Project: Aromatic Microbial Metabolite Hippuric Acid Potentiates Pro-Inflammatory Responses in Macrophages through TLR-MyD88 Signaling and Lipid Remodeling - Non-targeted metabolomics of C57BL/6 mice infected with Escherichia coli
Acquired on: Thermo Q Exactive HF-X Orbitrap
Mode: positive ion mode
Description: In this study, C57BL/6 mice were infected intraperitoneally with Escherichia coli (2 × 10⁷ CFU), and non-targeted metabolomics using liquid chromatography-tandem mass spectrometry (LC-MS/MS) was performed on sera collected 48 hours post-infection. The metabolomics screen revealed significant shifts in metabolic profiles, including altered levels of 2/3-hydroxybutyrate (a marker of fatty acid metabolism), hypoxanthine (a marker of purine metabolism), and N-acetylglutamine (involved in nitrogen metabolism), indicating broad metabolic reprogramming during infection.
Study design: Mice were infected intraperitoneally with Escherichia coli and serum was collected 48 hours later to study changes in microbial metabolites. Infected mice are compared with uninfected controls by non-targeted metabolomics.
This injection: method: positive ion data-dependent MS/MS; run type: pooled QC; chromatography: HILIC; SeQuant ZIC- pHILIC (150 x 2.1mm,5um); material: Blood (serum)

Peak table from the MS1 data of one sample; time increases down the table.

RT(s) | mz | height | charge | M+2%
523 | 109.0288 | 7.2e5 | - | -
524 | 162.0765 | 2.8e6 | - | -
524 | 261.1021 | 1.0e6 | - | -
524 | 385.1507 | 9.7e5 | - | -
524 | 219.1344 | 9.0e5 | - | -
524 | 181.0905 | 6.5e5 | - | -
524 | 198.1242 | 5.2e5 | - | -
524 | 200.1020 | 4.6e5 | - | -
525 | 204.0873 | 1.2e6 | - | -
525 | 219.0481 | 5.3e5 | - | -
525 | 345.0785 | 4.9e5 | - | -
526 | 204.0565 | 2.3e6 | - | -
526 | 87.0790 | 8.9e5 | - | -
526 | 231.0932 | 6.1e5 | - | -
526 | 50.7626 | 4.5e5 | - | -
526 | 131.0819 | 4.3e5 | - | -
526 | 50.7629 | 4.0e5 | - | -
526 | 274.1260 | 4.0e5 | - | -
526 | 314.0717 | 3.9e5 | - | -
526 | 184.0909 | 3.7e5 | - | -
527 | 132.0849 | 4.0e6 | - | -
527 | 245.1072 | 2.2e6 | - | -
527 | 127.0329 | 1.6e6 | - | -
527 | 244.0758 | 6.3e5 | - | -
527 | 57.5232 | 6.2e5 | - | -
528 | 229.0886 | 2.3e6 | - | -
528 | 215.0702 | 2.2e6 | - | -
528 | 252.0784 | 7.4e5 | - | -
528 | 362.0055 | 4.0e5 | - | -
528 | 132.0846 | 5.2e6 | - | -
528 | 57.5236 | 5.6e5 | - | -
529 | 135.0845 | 8.3e5 | - | -
530 | 94.0624 | 5.7e6 | - | -
530 | 72.0555 | 1.1e6 | - | -
530 | 457.1711 | 9.0e5 | - | -
531 | 131.6355 | 4.0e6 | - | -
531 | 311.1243 | 3.0e6 | 1 | -
531 | 87.0791 | 1.7e6 | - | -
531 | 72.0556 | 1.4e6 | - | -
531 | 91.0523 | 7.0e5 | - | -
531 | 129.0662 | 5.2e6 | - | -
531 | 115.0506 | 1.5e6 | - | -
531 | 57.0449 | 1.1e6 | - | -
532 | 391.1024 | 6.4e6 | 1 | -
532 | 383.1166 | 4.4e6 | 1 | -
532 | 458.1683 | 2.5e6 | - | -
532 | 343.1650 | 1.5e6 | - | -
532 | 390.1060 | 1.4e6 | - | -
532 | 374.0926 | 1.2e6 | - | -
532 | 306.0304 | 1.1e6 | - | -
533 | 307.0267 | 3.4e6 | - | -
533 | 261.1450 | 1.9e6 | - | -
533 | 87.0791 | 1.5e6 | - | -
533 | 87.0556 | 6.9e5 | - | -
534 | 281.0304 | 1.3e6 | - | -
534 | 385.0041 | 1.3e6 | - | -
534 | 264.1501 | 1.0e6 | - | -
534 | 252.0781 | 6.2e5 | - | -
534 | 50.7626 | 4.9e5 | - | -
535 | 132.0826 | 5.7e6 | - | -
535 | 234.0776 | 2.5e6 | - | -
535 | 191.1031 | 1.5e6 | - | -
535 | 616.1778 | 6.4e5 | - | -
536 | 84.0446 | 5.6e6 | - | -
536 | 288.0752 | 2.0e6 | - | -
536 | 64.0161 | 8.0e5 | - | -
536 | 60.0811 | 5.2e5 | - | -
536 | 125.0710 | 3.3e5 | - | -
537 | 122.0815 | 4.8e6 | - | -
537 | 163.1333 | 4.5e5 | - | -
537 | 73.0650 | 4.4e5 | - | -
537 | 112.0232 | 3.9e5 | - | -
537 | 172.0973 | 3.8e5 | - | -
537 | 127.0393 | 3.8e5 | - | -
538 | 217.1301 | 2.1e6 | - | -
538 | 348.0908 | 9.3e5 | - | -
538 | 314.1472 | 6.5e5 | - | -
538 | 391.2850 | 5.6e5 | - | -
538 | 189.1239 | 2.6e6 | - | -
538 | 91.0545 | 1.5e6 | - | -
538 | 270.0648 | 4.0e5 | - | -
538 | 249.1854 | 3.1e5 | - | -
539 | 712.8321 | 2.6e6 | 2 | -
539 | 326.1086 | 1.5e6 | - | -
539 | 147.0618 | 1.3e6 | - | -
539 | 104.1073 | 6.3e5 | - | -
539 | 308.0981 | 5.7e5 | - | -
539 | 419.3163 | 4.7e5 | - | -
539 | 327.0089 | 3.3e5 | - | -
539 | 213.0944 | 3.2e5 | - | -
540 | 101.0713 | 6.1e6 | - | -
540 | 101.1077 | 2.0e6 | - | -
540 | 241.1552 | 5.8e5 | - | -
540 | 56.0497 | 4.4e5 | - | -
540 | 251.0473 | 3.8e5 | - | -
540 | 290.0875 | 8.9e5 | - | -
540 | 128.0710 | 5.9e5 | - | -
540 | 193.1340 | 4.1e5 | - | -
541 | 191.0407 | 1.4e6 | - | -
542 | 147.0889 | 3.4e6 | - | -
542 | 87.0920 | 6.4e5 | - | -
542 | 90.0916 | 6.4e5 | - | -
542 | 112.0872 | 5.9e5 | - | -
543 | 147.0678 | 2.4e6 | - | -
543 | 185.0328 | 1.2e6 | - | -
543 | 280.1629 | 4.7e5 | - | -
543 | 257.1534 | 3.5e5 | - | -
544 | 130.0538 | 5.4e6 | - | -
544 | 147.0620 | 3.5e6 | - | -
544 | 147.0701 | 2.5e6 | - | -
544 | 130.0562 | 1.8e6 | - | -
544 | 147.0855 | 1.8e6 | - | -
544 | 130.4837 | 1.0e6 | - | -
544 | 151.0481 | 6.7e5 | - | -
544 | 144.9827 | 5.3e5 | - | -
544 | 315.1154 | 4.7e5 | - | -
544 | 83.8207 | 3.1e5 | - | -
544 | 147.0721 | 6.2e6 | - | -
544 | 147.0912 | 5.2e6 | - | -
544 | 130.0623 | 2.2e6 | - | -
544 | 82.0654 | 6.7e5 | - | -
544 | 158.1180 | 6.3e5 | - | -
544 | 84.0507 | 6.0e5 | - | -
544 | 304.2488 | 4.2e5 | - | -
545 | 147.0623 | 5.8e6 | - | -
545 | 190.0715 | 3.1e6 | - | -
545 | 147.0863 | 2.5e6 | - | -
545 | 80.0497 | 1.8e6 | - | -
545 | 315.1279 | 1.6e6 | - | -
545 | 56.0499 | 9.7e5 | - | -
545 | 351.0612 | 6.1e5 | - | -
545 | 107.0607 | 6.0e5 | - | -
545 | 75.0313 | 3.5e5 | - | -
546 | 85.0287 | 1.6e6 | - | -
546 | 85.0417 | 9.2e5 | - | -
546 | 112.0396 | 8.6e5 | - | -
546 | 195.0884 | 6.9e5 | - | -
546 | 125.0713 | 6.9e5 | - | -
546 | 212.1497 | 6.7e5 | - | -
546 | 202.1807 | 6.4e5 | - | -
546 | 225.1239 | 6.3e5 | - | -
546 | 128.0346 | 6.2e5 | - | -
546 | 225.0543 | 5.7e5 | - | -
546 | 495.1350 | 5.3e5 | - | -
546 | 200.0333 | 4.9e5 | - | -
546 | 95.0130 | 4.3e5 | - | -
547 | 147.5965 | 4.2e6 | - | -
547 | 146.5597 | 4.1e6 | - | -
547 | 130.4824 | 1.6e6 | - | -
547 | 129.6200 | 1.5e6 | - | -
547 | 662.3077 | 9.9e5 | - | -
547 | 269.1154 | 9.2e5 | - | -
547 | 145.0614 | 7.8e5 | - | -
547 | 73.0650 | 5.6e5 | - | -
547 | 100.0396 | 4.7e5 | - | -
547 | 222.1131 | 4.6e5 | - | -
547 | 163.0757 | 4.0e5 | - | -
547 | 59.0367 | 4.0e5 | - | -
547 | 218.1110 | 3.2e5 | - | -
547 | 371.0476 | 7.9e5 | - | -
547 | 246.0186 | 5.0e5 | - | -
547 | 265.0241 | 3.7e5 | - | -
548 | 131.0473 | 2.8e6 | - | -
548 | 199.1697 | 4.8e5 | - | -
548 | 225.1320 | 3.9e5 | - | -
549 | 149.0579 | 3.7e6 | - | -
549 | 146.5582 | 2.9e6 | - | -
549 | 147.5981 | 2.8e6 | - | -
549 | 358.1647 | 2.0e6 | - | -
549 | 153.0775 | 1.5e6 | - | -
549 | 349.0658 | 1.5e6 | - | -
549 | 130.4836 | 1.1e6 | - | -
549 | 244.0231 | 1.0e6 | - | -
549 | 89.0551 | 5.8e5 | - | -
550 | 220.1828 | 3.0e5 | - | -
550 | 154.0746 | 5.2e6 | - | -
550 | 136.0641 | 5.8e5 | - | -
550 | 127.0870 | 5.7e5 | - | -
550 | 286.1515 | 5.5e5 | - | -
550 | 119.0900 | 4.1e5 | - | -
550 | 228.1963 | 3.8e5 | - | -
550 | 335.0499 | 3.2e5 | - | -
550 | 58.0652 | 3.0e5 | - | -
551 | 190.1191 | 4.4e6 | 1 | -
551 | 173.0926 | 8.1e5 | - | -
552 | 191.1112 | 3.4e5 | - | -
553 | 249.1087 | 1.3e6 | - | -
553 | 157.0613 | 6.1e5 | - | -
553 | 174.0879 | 5.3e5 | - | -
553 | 183.1498 | 4.7e5 | - | -
553 | 132.0659 | 3.8e5 | - | -
554 | 114.0917 | 4.0e6 | - | -
554 | 87.0556 | 1.1e6 | - | -
554 | 88.1124 | 1.0e6 | - | -
554 | 177.1239 | 7.5e5 | - | -
554 | 212.0898 | 5.3e5 | - | -
554 | 338.3423 | 5.0e5 | - | -
554 | 87.0444 | 4.9e5 | - | -
554 | 329.0057 | 4.6e5 | - | -
554 | 149.1176 | 3.5e5 | - | -
